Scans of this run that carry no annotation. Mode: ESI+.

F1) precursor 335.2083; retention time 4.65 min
strong (>30%): 335.208
medium (5-30%): 84.046 110.038 130.973 148.986 167.000 169.057 333.155 333.194

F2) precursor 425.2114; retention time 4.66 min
strong (>30%): 185.049 213.045 266.113 280.130
medium (5-30%): 112.959 120.998 130.973 148.985 166.997 167.037 186.053 195.032 212.062 214.047 267.117 281.132 308.125
weak (<5%): 70.027 98.942 131.977 168.040 215.120 224.065 248.102 249.104 262.118 263.113 282.133 287.936 331.941 333.067 353.220 393.962 413.976 423.225 425.215

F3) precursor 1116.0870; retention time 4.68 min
strong (>30%): 533.190 1116.087
medium (5-30%): 289.108 390.158 418.159 439.279 458.306 515.174 534.189 587.399 618.279 646.270 792.950 809.330 849.483 903.573 904.589 938.388 1016.672 1083.582 1084.088 1084.590

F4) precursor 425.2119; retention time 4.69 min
strong (>30%): 130.973 185.049 213.047 266.113 280.130
medium (5-30%): 98.942 112.959 148.985 166.996 167.035 186.052 195.036 196.039 212.063 214.048 215.116 224.062 262.115 263.119 267.117 281.133
weak (<5%): 105.037 110.040 139.096 168.043 204.950 223.031 248.099 282.136 291.922 308.126 333.066 351.948 393.959 415.963 423.197

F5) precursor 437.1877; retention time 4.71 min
strong (>30%): 437.189
medium (5-30%): 105.038 110.040 116.039 120.050 183.126 203.157 211.125 229.137 303.106 326.192 435.266

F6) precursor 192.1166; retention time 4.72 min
strong (>30%): 105.037
medium (5-30%): 79.017 95.016 103.021 106.041 107.019 148.988
weak (<5%): 77.000 92.027 116.953 135.013 149.070 151.036

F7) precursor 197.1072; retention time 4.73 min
strong (>30%): 70.027 91.020 98.026 105.001 119.018 124.082 154.047 169.109 197.107
medium (5-30%): 71.029 72.042 77.000 93.034 95.016 100.041 111.996 141.110 153.040 155.047 180.081
weak (<5%): 80.996 92.985 98.941 106.004 108.034 125.038 137.043 152.079

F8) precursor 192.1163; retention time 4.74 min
strong (>30%): 105.037
medium (5-30%): 77.000 79.017 103.021 107.017 116.956 135.017 151.036
weak (<5%): 91.021 95.016 98.024 98.941 130.974 174.107

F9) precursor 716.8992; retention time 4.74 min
strong (>30%): 86.061 176.014 229.100 247.057
medium (5-30%): 129.073 183.124 187.120 189.064 197.106 199.161 201.104 202.104 219.060 226.097 227.156 231.059 248.059 258.092 266.132 284.144 286.127 290.104 300.143 318.100 342.193 369.131 385.202 399.118 415.124 417.134 418.139 433.129 434.132 546.218 664.419 665.422

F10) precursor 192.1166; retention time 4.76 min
strong (>30%): 105.037
medium (5-30%): 79.016 91.019 98.941 103.022 106.042 107.016 135.015
weak (<5%): 70.025 95.014

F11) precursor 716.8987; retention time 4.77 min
strong (>30%): 86.060 129.073 176.014 201.102 247.057 318.100 433.132
medium (5-30%): 130.062 161.065 177.017 187.124 189.064 199.161 215.120 219.061 226.100 229.099 229.136 230.102 231.061 244.107 258.093 258.127 284.145 286.127 290.105 300.146 342.198 369.136 415.116 417.135 464.210 512.274 528.221 546.219 664.416

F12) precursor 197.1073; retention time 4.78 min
strong (>30%): 70.026 98.026 124.083 154.048
medium (5-30%): 72.043 77.002 91.019 92.987 99.059 100.043 105.001 111.996 119.019 124.987 141.112 148.986 153.038 155.048 169.107 180.079 195.091 197.109
weak (<5%): 126.049 167.034

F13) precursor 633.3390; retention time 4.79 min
strong (>30%): 280.130 308.127
medium (5-30%): 183.126 211.123 281.134 309.128 326.197
weak (<5%): 185.049 213.048 229.136 327.199 405.190

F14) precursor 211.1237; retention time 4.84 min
strong (>30%): 70.026 98.026 114.059 138.100 154.048 211.124
medium (5-30%): 72.004 82.028 86.061 92.986 111.995 112.961 122.059 127.056 130.972 150.040 153.042 155.050 155.129 165.111 167.036 169.055 169.109 171.004 183.127 194.095

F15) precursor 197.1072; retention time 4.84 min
strong (>30%): 70.026 98.026 124.082 154.048 197.107
medium (5-30%): 71.030 72.043 98.941 100.043 105.003 109.053 111.996 125.039 138.046 141.112 149.080 152.079 153.039 169.110 180.080
weak (<5%): 101.045 108.021 114.028 132.931 137.044 181.053

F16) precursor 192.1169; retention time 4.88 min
strong (>30%): 105.038
medium (5-30%): 79.018 91.019 103.022 107.017 135.013
weak (<5%): 192.114

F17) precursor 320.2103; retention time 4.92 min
strong (>30%): 120.050
medium (5-30%): 103.022 121.054 131.020 166.062
weak (<5%): 130.973 167.067

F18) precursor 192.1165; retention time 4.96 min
strong (>30%): 105.038
medium (5-30%): 79.017 103.021 106.042 107.016 135.016 189.046
weak (<5%): 91.019 107.057

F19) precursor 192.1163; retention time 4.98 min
strong (>30%): 105.037
medium (5-30%): 79.018 98.026 98.943 103.021 106.040 116.955 135.014 165.044 189.050 190.053
weak (<5%): 135.061

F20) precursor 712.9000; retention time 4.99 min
strong (>30%): 86.061 176.013 201.103 229.100 231.062 247.058 286.125 417.136 433.133
medium (5-30%): 129.073 171.054 177.018 187.120 189.064 199.161 215.116 219.061 227.158 229.140 232.062 258.089 274.103 275.196 284.145 300.141 302.103 318.098 342.195 343.187 399.129 415.120 418.137 422.267 474.217 664.403 699.392

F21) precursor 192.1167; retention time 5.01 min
strong (>30%): 103.021 105.037
medium (5-30%): 79.016 91.019 106.042 107.018 135.015
weak (<5%): 98.029

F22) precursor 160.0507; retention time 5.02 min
strong (>30%): 130.036 160.050
medium (5-30%): 92.985 115.025 117.027 120.026 131.041 132.053 143.044
weak (<5%): 111.995

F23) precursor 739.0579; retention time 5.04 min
strong (>30%): 644.012
medium (5-30%): 86.061 115.007 136.047 243.115 245.058 245.113 273.111 293.099 358.148 402.160 403.166 422.148 499.184 517.201 645.012 646.899 699.488
weak (<5%): 102.020 120.052 129.073 199.047 201.102 211.121 259.074 265.108 274.116 277.142 407.180 458.303 473.242 521.224 700.498 711.422 711.915 736.407

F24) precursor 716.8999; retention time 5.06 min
strong (>30%): 176.014 201.101 231.062 247.058 286.126 318.100 433.132
medium (5-30%): 86.061 129.073 130.034 143.056 187.122 194.980 202.109 219.057 229.100 230.097 248.058 249.063 258.093 274.108 283.250 284.148 300.147 303.108 357.203 369.129 385.200 415.122 417.133 418.146 422.272 435.132 474.216 546.219 664.416

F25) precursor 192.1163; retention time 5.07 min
strong (>30%): 105.037
medium (5-30%): 77.002 79.017 91.018 103.021 106.040 135.016
weak (<5%): 95.015 98.944 107.018

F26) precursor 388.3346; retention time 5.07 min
strong (>30%): 269.233
medium (5-30%): 110.039 130.974 247.028 255.214 270.237 299.150
weak (<5%): 87.006 120.049 133.035 148.987 150.042 256.219 343.151 388.333

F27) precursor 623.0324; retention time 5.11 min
strong (>30%): 477.984 540.004 558.016 623.032
medium (5-30%): 289.929 329.947 331.943 333.938 351.952 353.945 393.962 413.970 415.966 455.983 457.978 475.989 541.006
weak (<5%): 125.962 248.964 269.923 287.936 290.913 291.924 309.938 311.937 373.955 395.958 411.977 478.983

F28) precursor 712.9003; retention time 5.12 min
strong (>30%): 86.061 129.072 176.016 201.102 229.100 231.062 247.057 302.103 417.137 433.137
medium (5-30%): 84.046 120.051 173.105 189.064 199.159 202.105 203.065 215.120 219.061 226.098 230.106 232.064 243.125 258.093 274.107 284.146 285.143 286.125 300.146 318.102 399.120 415.120 482.259 530.226 546.220 664.422

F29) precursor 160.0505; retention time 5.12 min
strong (>30%): 130.035
medium (5-30%): 92.985 115.022 116.018 117.025 120.025 131.040 132.052 133.056 142.036 143.045 160.051
weak (<5%): 83.978 148.987

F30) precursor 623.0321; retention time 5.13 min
strong (>30%): 477.985 540.003 558.015 623.031
medium (5-30%): 289.930 331.943 351.950 353.946 393.963 395.959 413.969 415.965 455.982 457.978 475.989 541.005
weak (<5%): 269.921 274.917 287.933 290.914 291.924 309.939 311.934 329.947 333.940 349.954 352.935 373.955 478.980

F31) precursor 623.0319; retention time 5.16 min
strong (>30%): 477.984 540.004 558.014 623.032
medium (5-30%): 289.929 329.947 331.942 351.950 353.946 393.962 413.970 415.967 455.983 457.978 475.989 541.007
weak (<5%): 247.915 269.921 287.934 290.914 291.925 333.940 373.954 391.966 395.959

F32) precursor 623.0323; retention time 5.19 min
strong (>30%): 477.985 540.004 558.014 623.032
medium (5-30%): 287.933 289.931 331.943 351.950 353.946 393.962 413.971 415.966 455.982 457.978 475.989 541.007
weak (<5%): 125.962 269.922 290.914 291.925 311.936 329.947 333.939 349.953 352.936 371.959 373.955 395.959 411.975 478.987

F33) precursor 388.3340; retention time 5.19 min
strong (>30%): 132.073 283.249
medium (5-30%): 114.060 133.077 150.085 284.253 388.335
weak (<5%): 70.027 88.040 285.257

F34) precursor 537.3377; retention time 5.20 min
strong (>30%): 537.336
medium (5-30%): 215.119
weak (<5%): 183.126 200.122 387.672 534.348 535.287

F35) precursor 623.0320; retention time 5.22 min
strong (>30%): 477.984 540.003 558.015 623.031
medium (5-30%): 289.931 329.945 331.942 351.950 393.963 395.959 413.970 415.966 455.983 457.978 475.991 541.006
weak (<5%): 125.962 204.952 245.919 269.921 274.919 287.935 290.914 291.926 309.941 311.935 333.938 353.946 373.957 391.966 478.982

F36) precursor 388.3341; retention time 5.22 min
strong (>30%): 132.073 283.249
medium (5-30%): 88.041 114.061 133.077 150.085 284.253 388.336
weak (<5%): 70.027 84.044 95.052 148.986

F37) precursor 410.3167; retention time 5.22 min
strong (>30%): 132.072 410.316
medium (5-30%): 70.026 112.082 153.076 181.074 197.107 215.121 295.251 299.238
weak (<5%): 281.087

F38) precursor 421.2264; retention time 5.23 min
strong (>30%): 130.972 148.985 321.131 419.181 421.224
medium (5-30%): 70.027 84.043 86.061 98.943 110.040 112.958 118.968 146.955 166.953 166.999 187.008 221.037 274.913 322.135 331.941 393.961 419.296

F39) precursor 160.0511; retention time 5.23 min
strong (>30%): 130.036
medium (5-30%): 111.995 115.026 117.028 131.043 132.053 142.040 143.047 160.051
weak (<5%): 91.019

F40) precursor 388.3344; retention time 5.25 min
strong (>30%): 132.074 283.249
medium (5-30%): 88.041 114.060 133.076 150.087 284.253 388.331
weak (<5%): 70.027 102.059 130.971 148.984 225.028

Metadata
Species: Staphylococcus sp.
MS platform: impact HD
Material: culture extract of skin isolate
Setting: human skin isolate
Extract: SPE HLB, 100% MeOH elution
Medium: TSB
Title: Human Skin Microbiome Isolates
Keywords: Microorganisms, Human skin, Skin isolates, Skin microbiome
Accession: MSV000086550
